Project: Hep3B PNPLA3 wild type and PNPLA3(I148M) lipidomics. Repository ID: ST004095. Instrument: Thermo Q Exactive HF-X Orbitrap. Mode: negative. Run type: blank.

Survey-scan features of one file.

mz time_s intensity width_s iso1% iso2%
1379.111 1042 4.1e4 4 - -
857.573 1042 3.9e4 43 - -
1008.898 1043 5.3e4 7 - -
214.387 1044 6.8e4 29 - -
1310.121 1050 4.4e5 6 93 46
1378.108 1050 2.2e5 6 108 45
1300.093 1050 9.1e4 6 93 66
1424.099 1050 9.0e4 5 71 52
1327.114 1050 7.8e4 6 61 42
1290.154 1051 7.4e4 5 115 34
231.986 1051 5.5e4 26 - -
531.409 1056 4.0e4 56 - -
214.390 1057 4.9e4 11 - -
582.881 1057 4.5e4 20 - -
248.973 1059 1.4e5 18 - -
214.390 1069 6.3e4 24 - -
567.537 1069 5.9e4 82 47 -
446.906 1074 8.8e4 267 - -
1107.890 1087 4.2e4 8 86 -
1045.861 1087 3.8e4 115 - -
1039.903 1088 5.0e4 5 77 -
524.513 1090 7.8e4 77 - -
339.200 1091 9.9e4 398 - -
1044.857 1105 4.4e4 96 - -
214.394 1108 6.8e4 31 - -
537.526 1109 2.2e5 105 - -
245.984 1111 4.2e4 38 - -
1097.861 1114 4.7e4 131 - -
595.568 1117 5.3e4 68 - -
214.399 1120 6.2e4 5 - -
538.529 1122 9.7e4 60 - -
248.973 1123 1.6e5 71 - -
249.033 1124 4.1e4 126 - -
486.003 1128 3.9e4 129 - -
498.154 1131 6.4e4 116 - -
214.399 1133 7.1e4 12 - -
757.647 1133 4.1e4 79 - -
551.541 1138 1.8e5 105 46 -
724.874 1142 3.8e4 38 - -
248.972 1147 1.5e5 108 - -
486.997 1152 7.6e4 35 - -
743.633 1155 3.9e4 84 - -
566.560 1156 8.6e4 75 28 -
348.954 1156 6.5e4 254 - -
623.599 1156 4.8e4 61 - -
1294.127 1158 7.8e4 5 84 -
1362.113 1159 4.5e4 4 - -
248.890 1159 4.0e4 68 - -
565.557 1160 1.9e5 107 - -
214.400 1167 7.3e4 31 - -
359.071 1169 3.9e4 16 - -
312.172 1170 4.5e4 18 - -
1592.379 1171 6.5e4 5 140 76
1007.898 1172 5.1e4 14 - -
995.877 1172 1.7e5 6 82 38
1063.864 1172 1.5e5 4 67 28
1109.854 1172 4.5e4 4 - -
1294.127 1174 5.1e4 7 57 -
741.570 1174 4.1e4 119 - -
579.572 1180 1.6e5 95 - -
248.945 1180 4.7e4 5 - -
580.576 1186 6.7e4 93 - -
1362.114 1189 7.4e4 4 81 40
214.404 1189 7.8e4 19 - -
1294.126 1190 1.1e5 6 112 64
506.982 1190 3.9e4 12 - -
1007.899 1191 4.3e4 4 - -
398.372 1194 4.1e4 5 - -
782.611 1196 4.4e4 16 - -
514.893 1198 6.8e4 398 - -
593.588 1198 1.7e5 95 - -
795.635 1198 5.2e4 25 - -
333.938 1198 3.9e4 9 - -
214.403 1199 7.1e4 13 - -
248.945 1200 4.1e4 5 - -
594.592 1201 8.9e4 79 - -
231.985 1201 3.9e4 79 - -
542.486 1206 3.9e4 22 - -
248.945 1211 5.3e4 10 - -
462.323 1213 4.4e4 39 - -
607.604 1214 1.4e5 94 - -
1044.857 1216 3.8e4 34 - -
249.033 1217 4.2e4 25 - -
1080.863 1217 4.1e4 27 - -
216.981 1217 3.9e4 13 - -
764.608 1221 4.7e4 83 - -
248.888 1223 4.3e4 36 - -
651.630 1223 3.9e4 46 - -
720.590 1224 8.4e4 46 - -
608.607 1224 6.2e4 91 - -
741.569 1227 3.9e4 73 - -
751.718 1231 4.1e4 9 - -
227.982 1234 5.9e4 34 - -
621.619 1238 1.6e5 85 - -
721.587 1238 5.7e4 51 - -
248.945 1240 4.9e4 27 - -
738.583 1242 7.1e4 74 - -
622.623 1243 8.6e4 79 - -
248.890 1243 4.2e4 15 - -
773.642 1244 4.2e4 22 - -
248.972 1246 1.7e5 28 - -
683.656 1246 4.0e4 14 - -
249.032 1250 5.2e4 68 - -
359.071 1250 4.0e4 20 - -
761.605 1251 4.1e4 95 - -
679.661 1252 5.1e4 77 49 -
604.872 1254 4.2e4 102 - -
497.440 1254 5.6e4 44 - -
214.410 1255 8.0e4 30 - -
329.233 1256 3.9e4 69 - -
635.635 1260 1.5e5 85 - -
529.472 1260 5.0e4 8 - -
239.129 1260 4.2e4 44 - -
214.410 1263 8.2e4 12 - -
711.688 1263 5.4e4 32 - -
649.651 1264 1.4e5 99 66 -
636.639 1264 6.7e4 100 - -
604.872 1267 4.3e4 20 - -
570.518 1267 3.9e4 35 - -
741.570 1269 4.4e4 29 - -
664.670 1269 5.3e4 90 - -
1013.880 1269 3.9e4 6 - -
742.632 1270 6.3e4 94 - -
1044.857 1270 4.3e4 28 - -
752.720 1270 4.1e4 10 - -
1007.897 1271 4.9e4 35 - -
295.951 1272 4.3e4 21 - -
294.179 1273 4.8e4 9 - -
280.983 1273 4.5e4 62 - -
739.718 1273 4.0e4 87 - -
248.945 1275 6.5e4 17 - -
473.283 1277 6.7e4 114 - -
265.148 1277 4.6e4 53 - -
640.912 1279 4.1e4 93 - -
546.926 1280 4.1e4 6 - -
737.581 1283 1.2e5 409 - -
663.666 1283 1.1e5 85 - -
713.538 1286 5.7e4 40 - -
248.888 1287 5.3e4 33 - -
762.780 1287 3.9e4 12 - -
214.415 1287 8.8e4 26 - -
677.682 1290 1.2e5 93 56 -
511.473 1291 6.9e4 201 - -
1097.859 1291 4.0e4 28 - -
659.454 1292 4.2e4 49 - -
566.902 1292 3.9e4 8 - -
639.594 1293 1.8e5 278 - -
344.979 1293 5.0e4 57 - -
1141.842 1293 4.2e4 10 - -
469.913 1293 4.0e4 9 - -
585.534 1296 4.3e4 96 - -
752.720 1296 4.1e4 56 - -
604.872 1297 4.5e4 27 - -
333.938 1298 3.9e4 14 - -
640.912 1299 4.8e4 89 - -
226.978 1300 8.7e5 564 - -
244.985 1300 1.1e5 593 - -
672.860 1300 4.6e4 32 - -
734.748 1302 6.0e4 15 - -
248.948 1302 4.2e4 6 - -
667.625 1303 1.3e5 270 - -
249.032 1304 6.0e4 58 - -
299.980 1304 3.9e4 93 - -
227.092 1305 5.2e4 106 - -
688.957 1305 4.8e4 19 - -
216.981 1305 4.1e4 26 - -
615.503 1306 4.4e4 66 - -
643.535 1306 3.9e4 7 - -
582.530 1307 1.0e5 34 - -
757.647 1307 1.0e5 207 - -
531.409 1307 6.6e4 192 - -
653.609 1307 4.8e4 56 - -
249.035 1307 4.5e4 13 - -
717.612 1308 5.9e4 16 - -
767.750 1308 4.5e4 27 - -
693.653 1308 4.0e4 18 - -
743.632 1309 5.1e4 266 - -
790.811 1309 3.8e4 19 - -
668.627 1310 8.8e4 89 - -
650.516 1310 4.5e4 48 - -
1044.855 1311 4.0e4 8 - -
599.508 1312 3.9e4 17 - -
248.972 1313 1.8e5 51 - -
521.913 1313 1.1e5 114 - -
691.698 1313 1.0e5 84 63 -
250.965 1313 9.3e4 176 - -
410.952 1314 5.0e4 42 - -
831.854 1314 3.8e4 52 - -
736.586 1315 1.8e5 394 - -
538.960 1315 8.3e4 191 - -
214.415 1315 6.9e4 8 - -
1018.840 1315 3.9e4 17 - -
637.590 1316 9.8e4 166 - -
745.781 1316 3.9e4 5 - -
715.613 1316 9.7e4 369 - -
559.440 1316 7.5e4 26 - -
286.027 1317 6.1e4 111 - -
748.763 1317 4.7e4 17 - -
265.148 1317 4.2e4 31 - -
599.508 1317 4.1e4 19 - -
546.927 1318 4.2e4 21 - -
215.129 1318 4.2e4 54 - -
888.922 1319 4.5e4 20 - -
611.562 1320 2.6e5 271 - -
733.745 1320 8.4e4 83 - -
719.729 1320 7.7e4 59 59 -
493.462 1320 3.9e4 55 - -
384.935 1321 1.5e6 313 8 -
249.964 1321 4.1e5 357 - -
638.594 1321 5.1e4 15 - -
795.635 1321 4.6e4 103 - -
774.645 1321 3.9e4 15 - -
705.713 1322 1.0e5 72 - -
732.625 1322 6.3e4 92 - -
758.650 1322 4.9e4 38 - -
825.633 1322 4.6e4 14 - -
711.654 1322 4.5e4 23 - -
364.880 1322 4.2e4 7 - -
352.988 1322 3.9e4 15 - -
816.607 1323 3.9e4 15 - -
329.033 1324 3.7e5 420 - -
214.419 1324 8.8e4 20 - -
747.760 1324 7.0e4 107 - -
803.823 1324 6.1e4 68 - -
775.791 1324 5.6e4 35 - -
789.807 1324 5.4e4 119 - -
243.160 1324 4.3e4 30 - -
299.980 1324 4.0e4 23 - -
248.960 1325 8.6e6 404 - -
520.910 1325 1.1e6 203 - -
504.937 1325 1.9e5 118 - -
761.776 1325 7.2e4 83 - -
506.982 1325 4.1e4 9 - -
725.642 1326 5.7e5 303 - -
242.176 1326 6.8e4 133 - -
538.529 1326 8.5e4 42 - -
779.749 1326 4.6e4 42 - -
248.949 1326 4.6e4 5 - -
293.176 1327 2.1e5 307 - -
1011.871 1327 1.2e5 232 77 -
402.985 1327 9.2e4 216 - -
271.016 1328 3.8e5 455 - -
735.582 1328 3.2e5 454 - -
581.528 1328 2.4e5 251 - -
368.962 1329 3.1e5 393 - -
584.534 1329 1.6e5 258 - -
727.601 1329 1.2e5 212 - -
374.907 1329 8.0e4 206 - -
277.145 1329 4.7e4 52 - -
593.444 1330 3.9e4 12 - -
723.627 1331 4.0e4 65 - -
695.656 1332 1.1e5 241 - -
248.945 1332 7.0e4 45 - -
706.717 1332 5.6e4 97 - -
483.442 1333 1.0e5 211 - -
625.578 1333 7.3e4 6 - -
569.495 1334 4.5e4 6 - -
621.475 1334 4.4e4 71 - -
746.614 1335 1.1e6 333 - -
714.624 1335 1.1e5 205 - -
334.997 1335 9.2e4 198 - -
790.811 1335 4.1e4 18 - -
841.628 1336 4.5e4 31 - -
724.690 1337 5.5e4 92 - -
227.092 1337 5.1e4 44 - -
714.844 1337 4.5e4 25 - -
773.813 1339 3.9e4 49 - -
214.423 1340 6.6e4 12 - -
681.615 1340 5.7e4 195 - -
213.911 1342 6.2e4 22 - -
204.970 1342 4.9e4 42 - -
397.369 1343 1.6e5 266 - -
249.034 1343 5.4e4 25 - -
745.781 1343 5.0e4 17 - -
845.870 1343 4.2e4 31 - -
751.717 1344 5.8e4 76 - -
271.228 1344 4.7e4 32 - -
429.357 1344 4.0e4 61 - -
274.977 1344 1.7e5 306 - -
496.482 1344 9.6e4 206 - -
369.338 1344 5.9e4 54 - -
717.611 1344 4.8e4 39 - -
817.838 1344 4.6e4 51 - -
664.670 1345 4.0e4 12 - -
297.059 1345 3.9e4 46 - -
723.686 1346 8.3e4 154 - -
609.558 1347 2.6e5 276 - -
248.889 1347 5.4e4 9 - -
578.869 1347 5.1e4 217 - -
204.041 1347 4.2e4 17 - -
242.994 1348 4.0e4 20 - -
745.611 1349 2.1e6 318 - -
569.516 1352 8.8e4 161 - -
795.588 1352 5.0e4 179 63 -
713.621 1352 2.0e5 223 - -
481.333 1352 8.9e4 202 42 -
685.589 1352 7.6e4 118 - -
239.092 1352 6.5e4 18 - -
229.144 1352 4.1e4 5 - -
469.426 1354 4.3e4 58 - -
299.259 1355 4.1e4 22 - -
741.569 1355 3.9e4 12 - -
657.475 1356 7.5e4 164 - -
465.431 1356 5.2e4 112 - -
817.839 1356 4.9e4 24 - -
570.518 1356 4.8e4 100 - -
229.108 1356 4.3e4 4 - -
728.604 1357 7.3e4 20 - -
762.779 1357 4.4e4 74 - -
816.608 1357 4.3e4 17 - -
747.617 1358 3.5e5 311 - -
730.619 1359 9.4e5 264 29 -
726.645 1359 2.9e5 288 - -
297.162 1361 4.1e4 183 - -
646.857 1365 5.4e4 99 - -
265.148 1365 5.1e4 51 - -
280.983 1365 4.5e4 22 - -
846.876 1365 4.1e4 4 - -
443.373 1365 3.9e4 49 - -
711.654 1366 4.1e4 29 - -
249.031 1368 4.6e4 30 - -
615.503 1368 4.2e4 98 - -
702.588 1368 1.6e5 223 - -
807.780 1370 3.9e4 12 - -
430.069 1372 5.1e4 90 - -
741.569 1373 4.5e4 46 - -
696.658 1374 7.1e4 37 - -
306.919 1375 9.2e4 158 - -
542.486 1375 6.4e4 67 - -
1008.902 1375 3.9e4 5 - -
439.416 1376 2.4e5 279 - -
742.923 1376 5.8e4 40 - -
248.889 1376 4.9e4 22 - -
729.616 1377 1.8e6 271 - -
248.945 1377 5.2e4 11 - -
816.607 1377 3.9e4 22 - -
248.972 1378 1.8e5 27 - -
1097.861 1378 4.3e4 59 - -
1018.841 1378 3.9e4 17 - -
779.749 1379 5.0e4 33 - -
610.562 1380 1.2e5 250 - -
410.952 1380 4.4e4 33 - -
1141.845 1381 4.1e4 8 - -
769.570 1382 1.4e5 226 - -
267.010 1382 9.3e4 248 - -
359.071 1382 4.1e4 150 - -
556.502 1383 1.9e5 262 - -
710.650 1383 1.4e5 237 - -
524.513 1383 8.0e4 43 - -
587.472 1383 6.3e4 189 - -
497.440 1384 4.9e4 200 - -
468.450 1384 1.1e5 211 - -
523.510 1385 1.8e5 243 - -
705.714 1385 4.1e4 22 - -
249.032 1386 5.0e4 27 - -
521.494 1386 4.0e4 57 - -
773.642 1387 6.9e4 11 - -
541.465 1389 6.0e4 66 - -
210.916 1389 4.2e4 12 - -
236.105 1390 6.2e4 164 - -
471.404 1391 8.2e4 202 - -
606.948 1391 6.9e4 11 - -
653.609 1392 4.9e4 76 - -
296.893 1393 3.9e4 25 - -
214.424 1396 8.4e4 19 - -
795.635 1397 5.3e4 129 - -
743.596 1398 1.9e5 255 - -
482.466 1398 1.2e5 222 - -
817.839 1398 4.0e4 8 - -
362.941 1398 4.0e4 25 - -
462.323 1399 7.2e4 103 - -
585.344 1399 4.4e4 49 - -
248.888 1401 4.7e4 44 - -
221.154 1401 4.3e4 37 - -
659.454 1401 3.9e4 20 - -
779.749 1404 4.5e4 21 - -
541.485 1405 1.3e5 219 - -
778.638 1405 6.1e4 102 - -
469.426 1405 4.7e4 4 - -
214.428 1406 7.8e4 11 - -
425.400 1406 2.3e5 257 - -
781.608 1406 6.1e4 119 - -
567.537 1406 4.6e4 9 - -
699.609 1406 4.1e4 5 - -
467.447 1407 2.9e5 282 - -
780.752 1407 4.7e4 5 - -
744.599 1408 1.2e5 224 - -
758.650 1408 5.7e4 62 - -
1007.898 1410 5.5e4 68 - -
509.494 1411 2.5e5 288 - -
333.938 1411 4.2e4 28 - -
442.894 1413 7.0e4 66 - -
807.780 1413 4.4e4 14 - -
203.060 1414 4.2e4 56 - -
543.445 1416 4.1e4 43 - -
248.972 1417 1.7e5 33 - -
398.372 1417 5.2e4 57 - -
211.097 1417 5.2e4 57 - -
1013.878 1417 3.9e4 14 - -
214.427 1418 7.9e4 23 - -
